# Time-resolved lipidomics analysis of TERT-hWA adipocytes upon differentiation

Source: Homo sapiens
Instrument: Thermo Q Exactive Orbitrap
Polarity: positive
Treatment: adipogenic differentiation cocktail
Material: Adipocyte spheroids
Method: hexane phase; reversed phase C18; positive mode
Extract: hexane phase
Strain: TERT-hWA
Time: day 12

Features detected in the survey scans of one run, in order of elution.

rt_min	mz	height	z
31.81	371.1013	4.7e4	-
31.81	379.2527	4.6e4	-
31.81	410.9400	4.6e4	-
31.81	345.8978	4.2e4	-
31.86	410.8567	2.7e5	-
31.86	466.8756	1.5e5	-
31.86	672.7782	5.6e4	-
31.86	369.1890	5.4e4	-
31.86	507.8599	5.3e4	-
31.86	330.1701	4.8e4	-
31.86	307.1890	4.4e4	-
31.86	385.2923	4.3e4	-
31.86	488.3954	4.0e4	-
31.90	478.8445	2.1e5	-
31.90	293.1732	9.6e4	-
31.90	442.3028	9.1e4	-
31.90	434.7807	5.6e4	-
31.90	666.6878	4.7e4	-
31.90	754.3376	4.1e4	-
31.94	309.2040	2.7e5	-
31.94	369.8881	1.8e5	-
31.94	308.9405	8.4e4	-
31.94	455.3138	6.9e4	-
31.94	316.2120	5.8e4	-
31.94	588.5529	5.3e4	-
31.94	293.1363	5.2e4	-
31.94	272.2223	5.2e4	-
31.94	281.2109	5.0e4	-
31.99	342.8691	2.2e5	-
31.99	559.5182	1.3e5	1
31.99	272.1495	1.3e5	-
31.99	534.8633	1.2e5	-
31.99	616.8162	9.4e4	-
31.99	513.4197	8.2e4	-
31.99	268.1757	7.4e4	-
31.99	286.2016	6.0e4	-
31.99	551.5143	4.1e4	-
32.03	284.9104	2.9e5	-
32.03	314.1962	1.4e5	-
32.03	344.8661	1.4e5	-
32.03	284.9935	1.3e5	-
32.03	420.9687	8.7e4	-
32.03	315.1497	4.9e4	-
32.03	456.2302	4.7e4	-
32.03	384.3468	4.6e4	-
32.03	284.2221	4.5e4	-
32.03	291.1569	4.2e4	-
32.08	429.2617	8.5e4	-
32.08	684.8038	7.7e4	-
32.08	309.1677	5.8e4	-
32.08	701.2555	5.5e4	-
32.08	519.3606	5.0e4	-
32.12	421.8888	5.8e4	-
32.12	280.1756	5.0e4	-
32.12	330.3005	5.0e4	-
32.12	415.3168	4.9e4	-
32.12	674.7753	4.7e4	-
32.12	297.2791	4.6e4	-
32.12	493.4452	4.1e4	-
32.17	587.5493	1.4e5	-
32.17	327.1418	8.3e4	-
32.17	520.4374	6.2e4	-
32.17	585.3764	4.8e4	-
32.21	286.9076	1.0e5	-
32.21	686.4400	9.1e4	-
32.21	297.1685	6.0e4	-
32.21	327.1785	5.7e4	-
32.21	276.2174	5.5e4	-
32.21	485.3596	5.5e4	-
32.21	702.5364	5.0e4	-
32.21	257.2114	4.5e4	-
32.21	295.1157	4.4e4	-
32.21	553.1983	4.4e4	-
32.25	424.3637	3.5e5	-
32.25	698.2558	2.2e5	-
32.25	412.8537	1.9e5	-
32.25	567.3219	1.5e5	1
32.25	267.1577	1.0e5	-
32.25	430.2441	8.6e4	-
32.25	391.1076	8.5e4	-
32.25	352.9830	8.0e4	-
32.25	274.1646	6.6e4	-
32.25	323.1470	5.9e4	-
32.25	422.2903	5.2e4	-
32.25	419.3521	5.2e4	-
32.25	320.2432	4.7e4	-
32.25	381.1891	4.6e4	-
32.25	736.5448	4.0e4	-
32.30	546.8320	1.8e5	-
32.30	306.9435	1.0e5	-
32.30	571.4616	9.4e4	-
32.30	335.1748	9.4e4	-
32.30	374.3268	4.9e4	-
32.34	439.8723	6.3e4	-
32.39	350.9874	1.6e5	-
32.39	614.8193	1.4e5	-
32.39	253.1418	7.8e4	-
32.39	563.8221	7.4e4	-
32.39	538.8005	6.5e4	-
32.39	524.8347	6.1e4	-
